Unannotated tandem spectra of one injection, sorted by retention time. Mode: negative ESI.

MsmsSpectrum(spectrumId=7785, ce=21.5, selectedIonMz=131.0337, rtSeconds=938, productMz=np.array([73.0438, 82.9489, 85.0645, 87.0435, 98.9378, 99.9244, 113.9248, 131.0341]), intensity=np.array([64, 60, 104, 261, 84, 527, 1000, 115]))

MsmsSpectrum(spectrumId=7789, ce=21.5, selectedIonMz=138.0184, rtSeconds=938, productMz=np.array([71.1223, 71.1273, 72.8695, 73.2447, 108.0201, 138.0183]), intensity=np.array([87, 177, 44, 53, 131, 1000]))

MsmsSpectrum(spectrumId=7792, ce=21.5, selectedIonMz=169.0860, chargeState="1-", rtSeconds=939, productMz=np.array([71.0488, 81.9744, 125.0593, 125.0958, 169.0857]), intensity=np.array([89, 80, 93, 1000, 405]))

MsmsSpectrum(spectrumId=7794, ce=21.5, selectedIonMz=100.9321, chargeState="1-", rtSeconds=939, productMz=np.array([60.0285, 69.0767, 83.9295, 100.9321]), intensity=np.array([6, 6, 7, 1000]))

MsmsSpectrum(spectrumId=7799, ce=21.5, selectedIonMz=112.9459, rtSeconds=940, productMz=np.array([68.9942, 70.4702]), intensity=np.array([1000, 14]))

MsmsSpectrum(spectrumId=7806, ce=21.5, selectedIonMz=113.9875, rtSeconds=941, productMz=np.array([59.0486, 68.9942, 69.9975, 97.9298, 113.9875]), intensity=np.array([33, 1000, 915, 114, 182]))

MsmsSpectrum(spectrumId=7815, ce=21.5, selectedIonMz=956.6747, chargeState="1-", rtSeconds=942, productMz=np.array([79.9148, 82.0588, 140.0106, 279.2326, 400.8256, 458.2673, 476.2763, 738.5079]), intensity=np.array([10, 53, 10, 757, 11, 21, 63, 1000]))

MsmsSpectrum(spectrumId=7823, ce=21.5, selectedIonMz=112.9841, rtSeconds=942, productMz=np.array([68.9942, 112.9842]), intensity=np.array([1000, 106]))

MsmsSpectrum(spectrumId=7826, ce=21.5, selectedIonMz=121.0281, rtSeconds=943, productMz=np.array([68.9170, 114.1423, 121.0281]), intensity=np.array([35, 35, 1000]))

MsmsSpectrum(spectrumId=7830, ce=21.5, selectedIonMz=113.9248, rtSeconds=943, productMz=np.array([52.9870, 59.0486, 68.9942, 69.9975, 97.9297, 113.9248]), intensity=np.array([16, 21, 824, 776, 103, 1000]))

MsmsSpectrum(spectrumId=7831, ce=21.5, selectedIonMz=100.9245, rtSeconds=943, productMz=np.array([99.9243, 100.9026, 100.9245, 100.9321, 100.9657]), intensity=np.array([321, 9, 346, 1000, 7]))

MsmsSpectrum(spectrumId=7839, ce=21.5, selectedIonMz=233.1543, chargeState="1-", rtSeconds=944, productMz=np.array([97.8816, 99.1110, 188.9423, 233.1543]), intensity=np.array([19, 18, 40, 1000]))

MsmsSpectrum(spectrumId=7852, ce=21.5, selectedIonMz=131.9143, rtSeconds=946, productMz=np.array([71.0674, 71.0715, 99.9242, 100.9322, 115.9193]), intensity=np.array([21, 31, 102, 57, 1000]))

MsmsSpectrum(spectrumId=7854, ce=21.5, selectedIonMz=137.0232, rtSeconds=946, productMz=np.array([93.0331, 93.0446, 137.0228]), intensity=np.array([671, 454, 1000]))

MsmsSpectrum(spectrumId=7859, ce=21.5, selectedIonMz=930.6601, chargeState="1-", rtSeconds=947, productMz=np.array([82.0152, 95.9502, 161.7979, 255.2333, 277.2169, 294.7614, 359.8094, 379.1642, 430.7907, 453.3103, 712.4925]), intensity=np.array([38, 58, 44, 136, 580, 48, 48, 41, 53, 46, 1000]))

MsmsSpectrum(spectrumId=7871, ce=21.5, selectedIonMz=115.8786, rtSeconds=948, productMz=np.array([69.8395, 99.9243]), intensity=np.array([185, 1000]))

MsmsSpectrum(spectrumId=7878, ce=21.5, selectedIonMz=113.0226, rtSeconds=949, productMz=np.array([59.0488, 68.9942, 70.2653]), intensity=np.array([10, 1000, 11]))

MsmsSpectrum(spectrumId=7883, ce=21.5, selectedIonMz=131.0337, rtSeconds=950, productMz=np.array([69.9470, 85.0644, 87.0436, 98.9379, 99.9243, 113.9247, 131.0337]), intensity=np.array([549, 107, 152, 90, 500, 1000, 72]))

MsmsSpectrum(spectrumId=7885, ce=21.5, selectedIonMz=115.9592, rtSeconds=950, productMz=np.array([70.9297, 99.9243]), intensity=np.array([125, 1000]))

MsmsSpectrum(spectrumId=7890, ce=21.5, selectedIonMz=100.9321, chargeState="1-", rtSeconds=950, productMz=np.array([83.9290, 100.9321]), intensity=np.array([5, 1000]))

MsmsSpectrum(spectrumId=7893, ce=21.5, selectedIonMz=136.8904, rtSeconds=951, productMz=np.array([93.0330, 93.0443, 125.0998, 136.8904]), intensity=np.array([120, 80, 29, 1000]))

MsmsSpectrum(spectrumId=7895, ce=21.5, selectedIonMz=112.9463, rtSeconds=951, productMz=np.array([59.0488, 68.9942]), intensity=np.array([12, 1000]))

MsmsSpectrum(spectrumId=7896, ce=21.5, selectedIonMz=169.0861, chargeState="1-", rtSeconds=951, productMz=np.array([71.0486, 98.9363, 113.8570, 125.0958, 148.1143, 169.0856]), intensity=np.array([88, 82, 76, 1000, 76, 428]))

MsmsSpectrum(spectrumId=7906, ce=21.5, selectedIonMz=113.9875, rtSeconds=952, productMz=np.array([68.9942, 69.9976, 97.9298, 113.9875]), intensity=np.array([1000, 994, 230, 189]))

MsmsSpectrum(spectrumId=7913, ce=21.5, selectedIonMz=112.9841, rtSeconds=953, productMz=np.array([59.0486, 68.9942, 112.9842]), intensity=np.array([13, 1000, 97]))

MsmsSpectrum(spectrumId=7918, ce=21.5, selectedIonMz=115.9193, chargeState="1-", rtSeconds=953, productMz=np.array([99.9243, 115.9193]), intensity=np.array([116, 1000]))

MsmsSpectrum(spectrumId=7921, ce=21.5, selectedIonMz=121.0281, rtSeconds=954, productMz=np.array([70.9785, 70.9826, 121.0281]), intensity=np.array([132, 66, 1000]))

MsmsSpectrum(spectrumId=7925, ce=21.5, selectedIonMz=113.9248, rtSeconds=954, productMz=np.array([59.0487, 68.9942, 69.9976, 70.0281, 97.9297, 113.9248]), intensity=np.array([18, 548, 428, 11, 98, 1000]))

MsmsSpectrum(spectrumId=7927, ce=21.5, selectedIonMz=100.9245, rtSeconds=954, productMz=np.array([99.9243, 100.8953, 100.9021, 100.9245, 100.9321, 100.9654]), intensity=np.array([339, 6, 11, 367, 1000, 6]))

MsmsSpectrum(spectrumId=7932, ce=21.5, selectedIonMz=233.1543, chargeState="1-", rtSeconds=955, productMz=np.array([136.0869, 153.8131, 188.9413, 200.8169, 201.9383, 233.1543]), intensity=np.array([16, 17, 28, 16, 18, 1000]))

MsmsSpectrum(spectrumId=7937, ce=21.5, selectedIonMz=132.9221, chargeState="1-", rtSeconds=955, productMz=np.array([100.9321, 115.9193, 116.9195, 132.9220]), intensity=np.array([76, 1000, 45, 204]))

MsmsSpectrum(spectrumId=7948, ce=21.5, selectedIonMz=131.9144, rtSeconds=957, productMz=np.array([77.0545, 99.9243, 100.9263, 100.9321, 115.9193]), intensity=np.array([10, 105, 11, 67, 1000]))

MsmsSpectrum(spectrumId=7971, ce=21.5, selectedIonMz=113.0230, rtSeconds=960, productMz=np.array([59.0487, 68.9942]), intensity=np.array([11, 1000]))

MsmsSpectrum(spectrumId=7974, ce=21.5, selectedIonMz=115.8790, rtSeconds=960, productMz=np.array([70.2649, 99.9243]), intensity=np.array([197, 1000]))

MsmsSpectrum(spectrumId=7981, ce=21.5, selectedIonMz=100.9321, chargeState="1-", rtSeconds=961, productMz=np.array([55.0512, 100.9321]), intensity=np.array([5, 1000]))

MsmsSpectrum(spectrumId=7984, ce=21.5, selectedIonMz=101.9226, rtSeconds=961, productMz=np.array([99.9243, 101.9226]), intensity=np.array([1000, 582]))

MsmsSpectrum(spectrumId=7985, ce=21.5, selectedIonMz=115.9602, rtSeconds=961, productMz=np.array([99.9242, 115.9597]), intensity=np.array([1000, 57]))

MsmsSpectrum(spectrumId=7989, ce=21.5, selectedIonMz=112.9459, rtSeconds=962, productMz=np.array([59.0488, 68.9942, 70.4710]), intensity=np.array([10, 1000, 11]))

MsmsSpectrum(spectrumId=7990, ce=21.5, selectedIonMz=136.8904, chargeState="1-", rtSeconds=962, productMz=np.array([93.0329, 93.0443, 132.0462, 136.8904]), intensity=np.array([144, 73, 30, 1000]))

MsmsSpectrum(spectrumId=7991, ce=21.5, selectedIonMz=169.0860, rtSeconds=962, productMz=np.array([71.0487, 116.9211, 125.0596, 125.0957, 169.0862]), intensity=np.array([117, 82, 114, 1000, 345]))

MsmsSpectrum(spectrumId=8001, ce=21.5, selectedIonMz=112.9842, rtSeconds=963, productMz=np.array([68.9942, 70.8385, 112.9842]), intensity=np.array([1000, 14, 95]))

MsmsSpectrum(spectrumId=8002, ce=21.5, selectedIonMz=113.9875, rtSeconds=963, productMz=np.array([59.0487, 68.9942, 69.9976, 80.0111, 97.9298, 113.9877]), intensity=np.array([25, 1000, 889, 22, 215, 190]))

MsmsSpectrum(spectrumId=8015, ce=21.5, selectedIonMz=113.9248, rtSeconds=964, productMz=np.array([68.9942, 69.9976, 91.9844, 97.9298, 104.0996, 113.9249]), intensity=np.array([585, 497, 12, 115, 12, 1000]))

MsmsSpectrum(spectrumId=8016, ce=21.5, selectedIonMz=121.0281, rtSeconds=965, productMz=np.array([50.9326, 69.2176, 84.3998, 97.2683, 121.0281]), intensity=np.array([29, 644, 35, 56, 1000]))

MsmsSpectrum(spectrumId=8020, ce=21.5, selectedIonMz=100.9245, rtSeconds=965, productMz=np.array([83.9293, 100.9245]), intensity=np.array([21, 1000]))

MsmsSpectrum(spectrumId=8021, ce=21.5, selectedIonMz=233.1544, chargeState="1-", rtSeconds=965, productMz=np.array([77.9207, 83.0487, 188.9426, 219.2135, 219.2331, 233.1542]), intensity=np.array([16, 28, 27, 26, 24, 1000]))

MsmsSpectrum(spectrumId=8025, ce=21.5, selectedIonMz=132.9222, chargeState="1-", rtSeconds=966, productMz=np.array([100.9321, 115.9193, 116.9195, 132.9221]), intensity=np.array([74, 1000, 36, 209]))

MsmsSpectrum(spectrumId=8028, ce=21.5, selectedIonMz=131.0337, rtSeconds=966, productMz=np.array([85.0646, 87.0438, 98.9380, 99.9243, 105.9444, 113.9249, 131.0337]), intensity=np.array([57, 164, 74, 390, 49, 1000, 128]))

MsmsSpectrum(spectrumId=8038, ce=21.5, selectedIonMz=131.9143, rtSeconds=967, productMz=np.array([69.9536, 99.9242, 100.9321, 115.9193]), intensity=np.array([93, 101, 66, 1000]))

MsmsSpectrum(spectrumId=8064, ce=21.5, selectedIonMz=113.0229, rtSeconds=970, productMz=np.array([59.0487, 68.9942, 70.2096]), intensity=np.array([14, 1000, 13]))

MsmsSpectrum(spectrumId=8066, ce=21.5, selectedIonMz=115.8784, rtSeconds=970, productMz=np.array([70.2635, 99.9243]), intensity=np.array([187, 1000]))

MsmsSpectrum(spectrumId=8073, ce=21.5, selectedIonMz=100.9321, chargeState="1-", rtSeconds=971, productMz=np.array([99.9243, 100.8984, 100.9245, 100.9321, 100.9621]), intensity=np.array([356, 7, 340, 1000, 7]))

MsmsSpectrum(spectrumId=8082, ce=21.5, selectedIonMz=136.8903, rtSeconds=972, productMz=np.array([93.0331, 93.0442, 136.8904]), intensity=np.array([62, 46, 1000]))

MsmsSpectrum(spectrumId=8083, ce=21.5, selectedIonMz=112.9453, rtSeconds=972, productMz=np.array([68.9942]), intensity=np.array([1000]))

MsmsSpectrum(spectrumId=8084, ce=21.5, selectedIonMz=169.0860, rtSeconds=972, productMz=np.array([69.0659, 69.0701, 71.0486, 107.0103, 125.0957, 169.0862]), intensity=np.array([1000, 206, 63, 51, 839, 323]))

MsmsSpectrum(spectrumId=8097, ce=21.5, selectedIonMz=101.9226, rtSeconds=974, productMz=np.array([99.9243, 101.9225]), intensity=np.array([1000, 604]))

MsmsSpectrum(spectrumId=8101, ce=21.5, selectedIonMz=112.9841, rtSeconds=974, productMz=np.array([59.0488, 68.9942, 112.9842]), intensity=np.array([11, 1000, 99]))

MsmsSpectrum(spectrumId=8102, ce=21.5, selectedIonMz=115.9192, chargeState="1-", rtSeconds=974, productMz=np.array([99.9243, 115.9193]), intensity=np.array([102, 1000]))

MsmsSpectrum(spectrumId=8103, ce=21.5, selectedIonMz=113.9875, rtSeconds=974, productMz=np.array([59.0486, 68.9942, 69.9976, 79.9259, 97.9298, 113.9873]), intensity=np.array([17, 1000, 834, 17, 182, 159]))

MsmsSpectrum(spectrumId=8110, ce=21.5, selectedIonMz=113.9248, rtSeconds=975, productMz=np.array([68.9942, 69.9976, 97.9298, 113.9248]), intensity=np.array([518, 456, 126, 1000]))

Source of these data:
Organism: Solanum lycopersicum
Mass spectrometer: Thermo Q Exactive Plus Orbitrap
Preparation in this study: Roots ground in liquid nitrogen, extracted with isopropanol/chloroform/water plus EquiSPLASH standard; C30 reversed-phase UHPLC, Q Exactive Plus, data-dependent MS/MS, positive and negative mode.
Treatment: control (no waterlogging)
Strain: Moneymaker
Method: C30 reversed phase, negative mode
Material: roots
Extract: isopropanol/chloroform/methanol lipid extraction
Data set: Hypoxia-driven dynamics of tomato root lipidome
